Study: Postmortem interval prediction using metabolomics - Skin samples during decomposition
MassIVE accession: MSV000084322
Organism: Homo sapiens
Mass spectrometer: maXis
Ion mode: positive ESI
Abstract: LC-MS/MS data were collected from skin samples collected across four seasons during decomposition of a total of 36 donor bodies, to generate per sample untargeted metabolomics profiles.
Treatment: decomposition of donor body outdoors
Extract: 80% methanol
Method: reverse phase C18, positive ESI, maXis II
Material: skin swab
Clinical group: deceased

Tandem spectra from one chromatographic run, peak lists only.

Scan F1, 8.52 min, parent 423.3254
ms2 <- data.frame(mz = c(189.167, 367.175, 162.981, 205.190, 241.189, 421.359, 143.107, 177.162, 163.147, 218.154, 311.143, 180.989, 107.075, 246.164, 198.873, 237.067, 167.105, 112.118),
  int = c(100, 74, 65, 65, 62, 62, 55, 54, 50, 45, 44, 43, 42, 42, 41, 41, 40, 39))

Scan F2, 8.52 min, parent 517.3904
ms2 <- data.frame(mz = c(517.388, 515.373, 515.423, 297.244, 151.113, 515.340, 173.071, 362.267, 163.083, 293.189, 262.126, 361.276, 514.438, 459.275, 195.107, 95.082, 235.130, 482.383),
  int = c(100, 38, 24, 21, 20, 18, 17, 16, 15, 15, 14, 14, 14, 13, 12, 11, 11, 11))

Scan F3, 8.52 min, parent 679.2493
ms2 <- data.frame(mz = c(365.140, 337.096, 366.130, 677.426, 677.493, 339.111, 676.512, 365.023, 619.547, 337.061, 338.103, 366.072, 227.196, 497.329, 173.119, 235.125, 663.470, 367.259),
  int = c(100, 30, 18, 14, 12, 8, 8, 8, 7, 7, 7, 6, 6, 6, 6, 6, 6, 5))

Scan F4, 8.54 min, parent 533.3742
ms2 <- data.frame(mz = c(533.378, 531.386, 171.137, 277.112, 299.268, 512.409, 331.213, 457.366, 148.094, 518.363, 169.057, 199.111, 373.294, 265.141, 519.410, 275.162, 452.366, 193.120),
  int = c(100, 20, 14, 13, 8, 8, 8, 7, 7, 7, 7, 7, 7, 7, 7, 6, 6, 6))

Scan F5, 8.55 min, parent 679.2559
ms2 <- data.frame(mz = c(677.460, 365.131, 337.106, 366.113, 677.325, 489.323, 677.231, 139.115, 221.147, 676.422, 211.103, 419.268, 622.516, 175.141, 353.260, 644.452, 396.339, 246.184),
  int = c(100, 89, 84, 21, 12, 11, 9, 9, 9, 8, 8, 8, 8, 8, 7, 7, 7, 7))

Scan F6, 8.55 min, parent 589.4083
ms2 <- data.frame(mz = c(589.404, 587.378, 307.187, 289.119, 587.423, 412.355, 415.788, 336.193, 331.142, 573.461, 587.459, 346.301, 383.269, 228.120, 427.352, 111.080, 234.223, 235.117),
  int = c(100, 25, 17, 17, 15, 14, 13, 13, 13, 13, 12, 11, 11, 11, 11, 11, 11, 10))

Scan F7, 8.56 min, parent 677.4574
ms2 <- data.frame(mz = c(677.458, 365.136, 337.114, 675.502, 674.467, 366.133, 675.441, 337.055, 421.221, 433.280, 173.144, 675.391, 211.094, 505.350, 392.255, 212.157, 438.790, 197.147),
  int = c(100, 60, 34, 23, 19, 17, 12, 9, 9, 8, 8, 8, 7, 7, 7, 7, 7, 6))

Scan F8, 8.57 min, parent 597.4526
ms2 <- data.frame(mz = c(423.361, 424.368, 597.454, 425.368, 423.251, 406.367, 155.097, 255.214, 174.101, 183.139, 191.171, 259.207, 155.146, 287.204, 273.203, 285.255, 187.145, 215.138),
  int = c(100, 84, 24, 20, 14, 13, 13, 11, 10, 10, 10, 10, 10, 9, 9, 9, 9, 9))

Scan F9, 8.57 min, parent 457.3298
ms2 <- data.frame(mz = c(455.396, 437.374, 454.378, 436.376, 455.332, 201.065, 203.132, 185.026, 442.387, 365.305, 180.143, 261.199, 283.197, 253.207, 418.348, 299.250, 454.305, 175.155),
  int = c(100, 94, 88, 77, 49, 43, 42, 41, 41, 39, 39, 37, 37, 37, 37, 34, 34, 32))

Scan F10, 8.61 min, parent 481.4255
ms2 <- data.frame(mz = c(479.365, 237.143, 479.407, 91.057, 181.153, 153.131, 180.109, 295.228, 155.078, 263.234, 287.228, 181.103, 361.345, 438.365, 179.137, 285.276, 80.951, 478.268),
  int = c(100, 53, 52, 51, 47, 46, 46, 44, 41, 39, 38, 37, 37, 37, 35, 35, 34, 34))

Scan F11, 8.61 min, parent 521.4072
ms2 <- data.frame(mz = c(519.408, 521.412, 321.203, 101.068, 519.345, 319.225, 225.114, 83.054, 518.392, 320.194, 195.086, 519.227, 250.232, 185.069, 367.219, 405.305, 97.093, 519.311),
  int = c(100, 81, 18, 17, 15, 15, 15, 13, 13, 12, 11, 11, 11, 11, 11, 10, 10, 10))

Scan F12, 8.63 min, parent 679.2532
ms2 <- data.frame(mz = c(365.133, 337.107, 366.140, 677.471, 677.407, 676.493, 366.103, 675.431, 675.491, 350.314, 313.232, 519.338, 289.144, 280.224, 463.394, 283.304, 399.283, 363.271),
  int = c(100, 60, 20, 15, 10, 6, 6, 6, 5, 5, 5, 5, 5, 5, 5, 5, 5, 4))

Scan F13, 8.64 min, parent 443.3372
ms2 <- data.frame(mz = c(441.292, 441.344, 221.204, 143.106, 94.943, 98.102, 423.382, 301.246, 407.408, 121.067, 441.240, 301.212, 99.852, 245.226, 224.211, 441.384, 207.205, 115.081),
  int = c(100, 62, 53, 51, 48, 48, 44, 43, 43, 42, 41, 40, 38, 38, 37, 37, 35, 35))

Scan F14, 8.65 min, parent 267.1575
ms2 <- data.frame(mz = c(267.154, 265.208, 249.181, 209.103, 222.185),
  int = c(100, 6, 6, 4, 4))

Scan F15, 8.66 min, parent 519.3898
ms2 <- data.frame(mz = c(319.226, 517.344, 320.222, 233.114, 517.421, 95.049, 211.154, 177.117, 515.216, 159.106, 459.335, 280.232, 133.082, 318.192, 460.336, 261.146, 503.439, 195.104),
  int = c(100, 41, 38, 30, 28, 25, 25, 23, 19, 18, 18, 17, 17, 16, 16, 15, 15, 14))

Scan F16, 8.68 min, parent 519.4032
ms2 <- data.frame(mz = c(517.357, 261.150, 263.149, 345.246, 233.119, 189.158, 177.159, 319.225, 457.348, 181.122, 439.253, 320.162, 239.096, 261.126, 207.099, 217.167, 389.247, 505.340),
  int = c(100, 72, 46, 42, 41, 41, 36, 34, 31, 31, 30, 29, 28, 28, 27, 27, 25, 24))

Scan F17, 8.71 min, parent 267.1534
ms2 <- data.frame(mz = c(119.048, 165.100, 250.097, 171.110, 125.057, 140.115, 180.082, 265.140, 233.156),
  int = c(100, 93, 93, 84, 79, 79, 72, 67, 60))

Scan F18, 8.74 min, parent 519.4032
ms2 <- data.frame(mz = c(519.407, 517.359, 517.429, 261.150, 319.226, 211.136, 248.176, 481.385, 381.367, 117.098, 198.225, 251.172, 263.167, 253.119, 341.295, 505.391, 321.221, 129.082),
  int = c(100, 40, 34, 27, 24, 22, 19, 17, 15, 15, 14, 14, 14, 13, 13, 13, 13, 12))

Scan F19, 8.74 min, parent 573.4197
ms2 <- data.frame(mz = c(573.415, 319.189, 317.167, 337.092, 571.451, 203.178, 318.176, 365.134, 570.406, 243.060, 291.183, 109.067, 157.083, 209.156, 234.143, 302.161, 320.178, 175.137),
  int = c(100, 64, 58, 49, 37, 29, 28, 26, 25, 23, 22, 22, 20, 20, 20, 20, 20, 19))

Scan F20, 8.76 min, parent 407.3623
ms2 <- data.frame(mz = c(203.180, 257.212, 119.082, 141.050, 89.062, 223.102, 109.106, 278.166, 265.256, 337.106, 360.291, 139.109, 405.320, 111.120, 251.193, 121.104, 283.245, 194.157),
  int = c(100, 66, 60, 58, 55, 54, 52, 52, 51, 48, 48, 47, 46, 44, 44, 44, 43, 42))

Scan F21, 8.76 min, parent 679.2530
ms2 <- data.frame(mz = c(365.134, 337.102, 366.141, 663.446, 677.466, 439.201, 664.453, 338.100, 495.283, 495.241, 551.327, 440.219, 383.134, 608.407, 367.136, 221.106, 185.158, 339.111),
  int = c(100, 77, 37, 24, 21, 20, 18, 18, 13, 10, 9, 9, 9, 9, 7, 7, 6, 6))

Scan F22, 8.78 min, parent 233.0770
ms2 <- data.frame(mz = c(233.078, 135.116),
  int = c(100, 16))

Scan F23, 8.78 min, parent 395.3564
ms2 <- data.frame(mz = c(393.327, 139.114, 127.040, 267.194, 247.244, 183.119, 187.141, 275.301, 393.261, 81.069, 131.088, 95.085, 119.079, 323.248, 146.110, 160.116, 329.326, 121.092),
  int = c(100, 61, 37, 30, 27, 26, 25, 25, 24, 23, 22, 22, 22, 21, 20, 20, 20, 20))

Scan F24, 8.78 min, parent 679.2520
ms2 <- data.frame(mz = c(365.133, 337.102, 663.468, 366.145, 327.074, 664.456, 677.475, 439.205, 551.318, 117.090, 366.095, 663.389, 281.236, 281.134, 335.184, 676.486, 495.267, 262.111),
  int = c(100, 52, 49, 46, 24, 21, 20, 17, 15, 15, 14, 14, 13, 12, 12, 11, 11, 11))

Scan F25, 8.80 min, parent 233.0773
ms2 <- data.frame(mz = c(233.076, 201.393),
  int = c(100, 3))

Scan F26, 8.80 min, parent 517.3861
ms2 <- data.frame(mz = c(233.110, 234.112, 515.375, 109.068, 189.063, 462.265, 195.145, 235.136, 497.375, 515.339, 231.106, 298.970, 373.182, 175.111, 515.468, 236.112, 355.213, 337.089),
  int = c(100, 32, 32, 31, 31, 28, 26, 24, 24, 23, 23, 21, 20, 19, 19, 19, 18, 18))

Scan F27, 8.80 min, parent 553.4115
ms2 <- data.frame(mz = c(553.406, 99.047, 535.414, 551.599, 506.443, 200.151, 193.130, 551.434, 439.402, 131.086, 261.177, 469.387, 146.060, 195.083, 357.323, 550.448, 135.081, 279.187),
  int = c(100, 10, 8, 7, 6, 6, 6, 6, 5, 5, 5, 5, 5, 5, 5, 5, 5, 5))

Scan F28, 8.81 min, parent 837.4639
ms2 <- data.frame(mz = c(837.466, 835.478, 635.328, 781.399, 835.423, 579.285, 782.421, 365.194, 669.275, 708.316, 834.480, 337.110, 808.990, 652.250, 835.569, 449.131, 725.269, 834.643),
  int = c(100, 20, 9, 9, 8, 8, 8, 8, 7, 6, 6, 6, 5, 5, 5, 5, 5, 5))

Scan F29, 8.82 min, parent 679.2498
ms2 <- data.frame(mz = c(365.135, 337.103, 338.111, 366.139, 663.443, 383.142, 327.075, 676.497, 677.464, 676.427, 237.118, 535.307, 495.251, 181.166, 440.209, 384.172, 608.413, 163.061),
  int = c(100, 70, 19, 17, 16, 13, 11, 11, 11, 10, 9, 9, 7, 7, 7, 7, 6, 6))

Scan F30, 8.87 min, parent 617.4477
ms2 <- data.frame(mz = c(615.434, 615.498, 411.369, 333.166, 141.083, 180.111, 280.166, 97.047, 335.207, 391.331, 115.072, 468.334, 257.086, 332.180, 337.280, 412.386, 243.058, 323.287),
  int = c(100, 57, 31, 30, 27, 23, 22, 20, 20, 20, 20, 19, 19, 18, 18, 17, 17, 17))

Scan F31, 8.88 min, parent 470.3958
ms2 <- data.frame(mz = c(429.366, 430.345, 430.388, 109.093, 215.106, 229.159, 185.145, 261.100, 189.162, 235.240, 468.367, 331.163, 95.086, 177.117, 253.111, 275.185, 240.189, 427.358),
  int = c(100, 51, 34, 33, 33, 33, 32, 32, 31, 26, 25, 24, 24, 24, 24, 24, 23, 22))

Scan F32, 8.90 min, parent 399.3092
ms2 <- data.frame(mz = c(381.355, 397.381, 340.350, 339.099, 240.210, 338.110, 199.147, 397.325),
  int = c(100, 79, 69, 61, 57, 51, 46, 45))

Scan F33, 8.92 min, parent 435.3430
ms2 <- data.frame(mz = c(435.345, 219.166, 215.167, 98.964, 377.079, 365.138, 375.267, 382.354, 433.196, 283.252, 367.161, 419.331, 433.236, 114.132),
  int = c(100, 18, 14, 11, 11, 10, 10, 10, 10, 10, 9, 9, 7, 7))

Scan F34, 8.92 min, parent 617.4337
ms2 <- data.frame(mz = c(617.440, 615.463, 615.401, 337.275, 179.113, 277.146, 283.233, 304.147, 323.295, 317.185, 165.126, 183.139, 235.205, 333.157, 324.300, 362.214, 435.295, 227.216),
  int = c(100, 47, 24, 21, 13, 13, 12, 11, 11, 11, 11, 10, 10, 10, 10, 10, 9, 8))

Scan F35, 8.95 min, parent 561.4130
ms2 <- data.frame(mz = c(561.410, 559.377, 185.151, 107.049, 124.083, 117.091, 133.105, 527.455, 96.070, 241.200, 445.368, 544.449, 98.983, 163.072, 197.231, 337.114, 559.456, 255.269),
  int = c(100, 32, 18, 17, 13, 13, 12, 12, 11, 11, 11, 11, 10, 9, 9, 9, 9, 8))

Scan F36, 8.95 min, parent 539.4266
ms2 <- data.frame(mz = c(539.430, 239.158, 537.476, 424.323, 423.354, 191.107, 489.422, 409.406, 255.223, 227.095, 277.204, 119.090, 437.424, 536.490, 140.067, 211.136, 101.073, 295.159),
  int = c(100, 21, 21, 17, 16, 14, 13, 12, 12, 12, 12, 11, 11, 11, 10, 10, 10, 10))

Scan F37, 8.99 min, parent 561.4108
ms2 <- data.frame(mz = c(561.413, 559.419, 503.325, 185.152, 319.277, 245.069, 254.167, 125.064, 261.105, 256.241, 207.142, 243.987, 266.243, 231.202, 283.263, 474.230, 512.981, 559.337),
  int = c(100, 9, 5, 4, 4, 4, 4, 4, 4, 4, 4, 3, 3, 3, 3, 3, 3, 3))

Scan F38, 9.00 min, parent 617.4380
ms2 <- data.frame(mz = c(617.444, 615.409, 337.274, 615.451, 615.484, 429.377, 323.296, 199.177, 404.323, 413.378, 199.161, 163.150, 332.192, 614.455, 338.173, 207.098, 189.098, 354.286),
  int = c(100, 38, 28, 26, 25, 23, 19, 18, 18, 17, 17, 16, 15, 15, 15, 14, 13, 13))

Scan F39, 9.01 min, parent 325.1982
ms2 <- data.frame(mz = c(156.987, 183.129, 205.124, 186.186, 283.261, 123.109, 267.139, 126.039, 261.880, 323.190, 262.138),
  int = c(100, 89, 73, 65, 63, 61, 61, 52, 51, 47, 34))

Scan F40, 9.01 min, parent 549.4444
ms2 <- data.frame(mz = c(549.439, 547.429, 217.176, 161.133, 351.149, 180.125, 98.093, 115.076, 337.087, 259.217, 300.237, 117.079, 176.147, 233.142, 267.160, 515.386, 533.455, 175.140),
  int = c(100, 73, 17, 16, 15, 14, 14, 14, 13, 13, 13, 13, 12, 12, 11, 11, 11, 11))

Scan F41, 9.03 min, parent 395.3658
ms2 <- data.frame(mz = c(275.277, 187.152, 241.191, 131.082, 133.096, 159.101, 361.250, 221.223, 157.108, 277.297, 227.183, 99.115, 181.101, 261.244, 379.326, 97.098, 215.153, 121.107),
  int = c(100, 98, 92, 83, 77, 75, 75, 74, 73, 70, 68, 66, 66, 63, 63, 61, 61, 57))

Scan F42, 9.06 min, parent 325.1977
ms2 <- data.frame(mz = c(185.005, 109.098, 256.249, 102.090, 266.187, 269.188, 139.076, 167.134, 209.161, 305.252),
  int = c(100, 84, 63, 62, 61, 57, 51, 51, 51, 43))

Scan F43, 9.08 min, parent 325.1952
ms2 <- data.frame(mz = c(325.195, 289.171, 149.137, 323.145, 247.239, 234.172, 155.019, 295.117, 286.069, 322.742, 323.219, 323.183),
  int = c(100, 34, 27, 24, 23, 22, 19, 19, 16, 12, 12, 10))

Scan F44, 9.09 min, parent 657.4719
ms2 <- data.frame(mz = c(401.236, 411.362, 655.534, 402.232, 654.547, 654.447, 412.385, 401.190, 655.454, 216.094, 281.190, 209.122, 137.053, 175.107, 116.074, 419.368, 133.081, 234.133),
  int = c(100, 72, 54, 51, 50, 49, 41, 34, 27, 22, 22, 22, 19, 19, 19, 19, 18, 18))

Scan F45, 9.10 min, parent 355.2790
ms2 <- data.frame(mz = c(353.184, 353.268, 185.131, 133.081, 187.020, 313.153, 300.108, 261.145, 351.312, 184.059, 352.374),
  int = c(100, 84, 62, 58, 51, 48, 47, 41, 39, 36, 22))

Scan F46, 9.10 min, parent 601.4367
ms2 <- data.frame(mz = c(317.169, 601.442, 599.456, 365.117, 411.365, 227.194, 318.171, 239.165, 319.192, 315.143, 441.332, 375.306, 121.100, 233.112, 325.307, 173.108, 293.195, 135.112),
  int = c(100, 97, 31, 26, 24, 20, 19, 13, 13, 13, 12, 11, 11, 11, 10, 10, 10, 10))

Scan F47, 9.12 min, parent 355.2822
ms2 <- data.frame(mz = c(355.279, 123.099, 177.088),
  int = c(100, 9, 6))

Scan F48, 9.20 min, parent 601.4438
ms2 <- data.frame(mz = c(411.362, 317.170, 601.451, 412.341, 412.376, 365.137, 319.184, 318.176, 413.362, 319.164, 411.249, 598.398, 598.456, 599.449, 173.123, 261.105, 313.129, 125.095),
  int = c(100, 86, 34, 25, 23, 22, 19, 18, 16, 15, 12, 10, 10, 9, 9, 8, 8, 8))

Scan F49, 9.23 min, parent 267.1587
ms2 <- data.frame(mz = c(173.145, 250.140, 249.151),
  int = c(100, 75, 72))

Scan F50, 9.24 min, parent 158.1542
ms2 <- data.frame(mz = c(158.155, 141.088),
  int = c(100, 17))

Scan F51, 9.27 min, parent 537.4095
ms2 <- data.frame(mz = c(535.428, 279.227, 95.084, 261.178, 81.066, 490.800, 97.103, 165.125, 535.374, 489.826, 282.275, 423.249, 279.166, 263.184, 162.141, 298.252, 264.131, 486.236),
  int = c(100, 87, 82, 75, 64, 59, 58, 58, 56, 54, 53, 52, 50, 49, 47, 44, 44, 42))

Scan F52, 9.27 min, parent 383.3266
ms2 <- data.frame(mz = c(383.329, 381.363, 130.047, 148.058, 137.128, 95.085, 84.044, 265.291, 327.216, 261.200, 217.085, 381.103, 271.246, 170.170, 189.111, 381.784, 237.216, 238.215),
  int = c(100, 24, 23, 22, 20, 19, 17, 17, 15, 15, 14, 13, 11, 9, 8, 7, 7, 4))

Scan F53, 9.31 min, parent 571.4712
ms2 <- data.frame(mz = c(411.361, 412.362, 261.142, 413.373, 385.353, 189.115, 337.096, 569.470, 311.266, 412.290, 159.109, 237.110, 115.077),
  int = c(100, 29, 7, 7, 5, 3, 3, 3, 3, 3, 2, 2, 2))

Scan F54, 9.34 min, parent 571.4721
ms2 <- data.frame(mz = c(411.362, 412.360, 412.329, 250.103, 550.590, 568.437, 413.320, 568.468, 393.341, 550.552, 569.434, 213.132, 513.293, 568.575, 165.126, 261.105, 410.106, 427.362),
  int = c(100, 21, 11, 9, 8, 8, 8, 7, 7, 6, 6, 6, 6, 6, 6, 6, 6, 6))

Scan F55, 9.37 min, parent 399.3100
ms2 <- data.frame(mz = c(397.342, 399.306, 397.292, 161.135, 177.159, 163.123, 91.060, 397.257, 189.113, 120.089, 95.090, 109.063, 93.064, 107.049, 175.080, 175.097, 381.409, 175.115),
  int = c(100, 97, 23, 18, 14, 12, 11, 11, 10, 10, 9, 9, 9, 9, 8, 8, 8, 7))

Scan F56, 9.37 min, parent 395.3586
ms2 <- data.frame(mz = c(201.163, 393.349, 377.346, 200.150, 393.324, 247.236, 187.146, 155.060, 159.110, 149.120, 280.112, 253.106, 163.116, 197.146, 360.259, 109.103, 171.121, 173.132),
  int = c(100, 96, 93, 87, 82, 77, 75, 74, 73, 70, 70, 69, 68, 67, 67, 65, 64, 64))

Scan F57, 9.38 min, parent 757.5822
ms2 <- data.frame(mz = c(757.580, 755.576, 411.351, 445.247, 337.100, 227.130, 365.132, 114.134, 171.072, 167.111, 412.327, 249.018, 753.592, 229.115, 412.368, 276.922, 755.506, 110.050),
  int = c(100, 10, 9, 9, 8, 7, 7, 6, 6, 6, 6, 6, 6, 6, 6, 5, 5, 5))

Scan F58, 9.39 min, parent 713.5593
ms2 <- data.frame(mz = c(713.550, 233.176, 117.091, 273.183, 711.494, 711.553, 710.557, 431.258, 390.250, 234.173, 159.127, 267.155, 563.374, 447.282, 505.256, 295.187, 367.141, 101.097),
  int = c(100, 17, 11, 10, 7, 7, 5, 5, 5, 5, 5, 5, 4, 4, 4, 4, 4, 4))

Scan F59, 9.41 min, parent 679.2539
ms2 <- data.frame(mz = c(365.136, 337.104, 677.527, 366.134, 338.109, 366.101, 365.034, 367.138, 676.499, 662.562, 227.199, 205.128, 178.120, 117.093, 99.084, 377.266, 509.366, 243.101),
  int = c(100, 40, 31, 26, 7, 6, 6, 5, 4, 3, 3, 3, 3, 3, 3, 3, 3, 3))

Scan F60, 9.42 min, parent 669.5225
ms2 <- data.frame(mz = c(669.529, 365.125, 325.191, 667.477, 667.533, 469.354, 666.542, 221.160, 228.064, 323.268, 264.264, 323.240, 366.167, 399.223, 655.544, 608.439, 649.888, 328.263),
  int = c(100, 9, 8, 8, 8, 8, 8, 6, 6, 5, 5, 5, 5, 5, 5, 5, 5, 4))

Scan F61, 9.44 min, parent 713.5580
ms2 <- data.frame(mz = c(713.556, 157.125, 175.135, 117.092, 679.459, 233.164, 115.080, 563.365, 621.406, 115.068, 234.184, 563.291, 228.206, 167.119, 657.430, 711.555, 99.085, 387.235),
  int = c(100, 13, 12, 10, 10, 9, 9, 9, 8, 7, 6, 6, 5, 5, 5, 4, 4, 4))

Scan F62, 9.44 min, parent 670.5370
ms2 <- data.frame(mz = c(670.532, 365.130, 667.528, 668.495, 161.134, 469.330, 667.470, 384.217, 605.434, 193.149, 271.226, 323.258, 561.545, 163.065, 339.295, 633.433, 173.119, 163.106),
  int = c(100, 18, 18, 12, 11, 10, 8, 8, 8, 8, 8, 8, 8, 8, 8, 7, 7, 7))

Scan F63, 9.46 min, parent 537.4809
ms2 <- data.frame(mz = c(537.489, 111.118, 95.083, 107.085, 307.268, 203.146, 105.073, 126.105, 97.101, 153.162, 160.113, 189.164, 518.527, 97.065, 123.116, 501.409, 125.087, 249.143),
  int = c(100, 8, 7, 7, 7, 7, 7, 7, 6, 6, 6, 6, 6, 6, 6, 6, 5, 5))

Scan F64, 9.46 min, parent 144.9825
ms2 <- data.frame(mz = c(121.964, 144.979, 86.098, 123.973, 122.974, 115.967, 122.955, 121.939),
  int = c(100, 80, 11, 10, 8, 8, 8, 7))

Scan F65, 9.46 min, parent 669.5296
ms2 <- data.frame(mz = c(669.526, 667.534, 365.134, 469.366, 325.182, 337.070, 412.354, 301.268, 133.091, 179.139, 118.067, 411.368, 468.370, 119.083, 243.202, 275.181, 282.258, 652.591),
  int = c(100, 9, 6, 4, 3, 3, 3, 3, 3, 2, 2, 2, 2, 2, 2, 2, 2, 2))

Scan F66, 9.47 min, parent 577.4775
ms2 <- data.frame(mz = c(575.464, 577.476, 575.380, 319.224, 365.146, 337.102, 299.244, 310.261, 574.459, 163.105, 319.179, 313.269, 527.097, 575.307, 261.066, 295.246, 411.309, 396.065),
  int = c(100, 64, 15, 15, 12, 11, 9, 8, 8, 8, 8, 6, 6, 6, 6, 6, 6, 6))

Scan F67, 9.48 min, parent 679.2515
ms2 <- data.frame(mz = c(365.133, 337.103, 677.530, 366.141, 338.109, 243.116, 367.213, 411.358, 399.307, 660.607, 399.167, 677.257, 337.279, 365.200, 249.152, 160.108, 188.117, 666.198),
  int = c(100, 50, 26, 20, 13, 3, 3, 3, 3, 3, 3, 3, 3, 3, 3, 2, 2, 2))

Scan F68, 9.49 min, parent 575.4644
ms2 <- data.frame(mz = c(575.458, 319.214, 337.099, 338.092, 573.442, 320.223, 141.096, 95.084, 247.239, 366.085, 261.128, 254.977, 297.260, 337.054, 365.149, 263.212, 249.153, 265.222),
  int = c(100, 13, 12, 7, 6, 6, 6, 5, 5, 5, 4, 4, 4, 4, 4, 4, 4, 4))

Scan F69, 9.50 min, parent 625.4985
ms2 <- data.frame(mz = c(625.498, 324.300, 623.525, 623.469, 622.514, 412.356, 302.127, 622.046, 233.088, 323.228, 264.260, 605.471, 292.930, 171.013, 323.256, 227.204, 427.360, 622.440),
  int = c(100, 5, 5, 4, 4, 3, 2, 2, 2, 2, 2, 2, 2, 2, 2, 2, 2, 2))

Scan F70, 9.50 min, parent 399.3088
ms2 <- data.frame(mz = c(399.309, 397.301, 397.345, 300.150, 245.074, 173.138, 187.156, 379.328, 397.418, 96.083, 293.051, 370.197, 163.077),
  int = c(100, 20, 17, 14, 12, 12, 10, 10, 10, 9, 7, 7, 3))

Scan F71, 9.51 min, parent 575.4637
ms2 <- data.frame(mz = c(337.113, 319.221, 297.251, 141.126, 573.407, 265.180, 573.437, 378.300, 317.193, 321.237, 319.192, 434.359, 261.102, 179.072, 413.381, 255.238, 366.126, 319.269),
  int = c(100, 88, 50, 49, 48, 48, 41, 41, 39, 39, 37, 37, 36, 35, 32, 32, 26, 26))

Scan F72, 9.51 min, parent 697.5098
ms2 <- data.frame(mz = c(697.511, 695.564, 203.175, 694.547, 309.166, 243.180, 519.502, 317.249, 425.261, 451.370, 369.289, 125.088, 251.215, 274.183, 282.277, 404.219, 677.598, 695.509),
  int = c(100, 60, 30, 27, 27, 25, 24, 23, 22, 22, 21, 20, 20, 19, 19, 19, 19, 19))

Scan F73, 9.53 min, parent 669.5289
ms2 <- data.frame(mz = c(669.522, 667.537, 227.193, 228.199, 113.101, 123.111, 251.246, 309.078, 169.103, 245.127, 323.243, 365.139, 667.414, 487.282, 282.241, 387.217, 666.558, 265.207),
  int = c(100, 5, 3, 3, 3, 3, 3, 3, 3, 3, 3, 3, 2, 2, 2, 2, 2, 2))

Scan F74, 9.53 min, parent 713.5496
ms2 <- data.frame(mz = c(713.554, 711.583, 505.338, 545.370, 429.249, 389.251, 711.499, 621.427, 711.537, 621.401, 157.129, 87.050, 203.096, 523.358, 401.176, 411.361, 299.247, 115.076),
  int = c(100, 9, 8, 6, 6, 5, 5, 5, 5, 5, 5, 4, 4, 4, 4, 4, 4, 4))
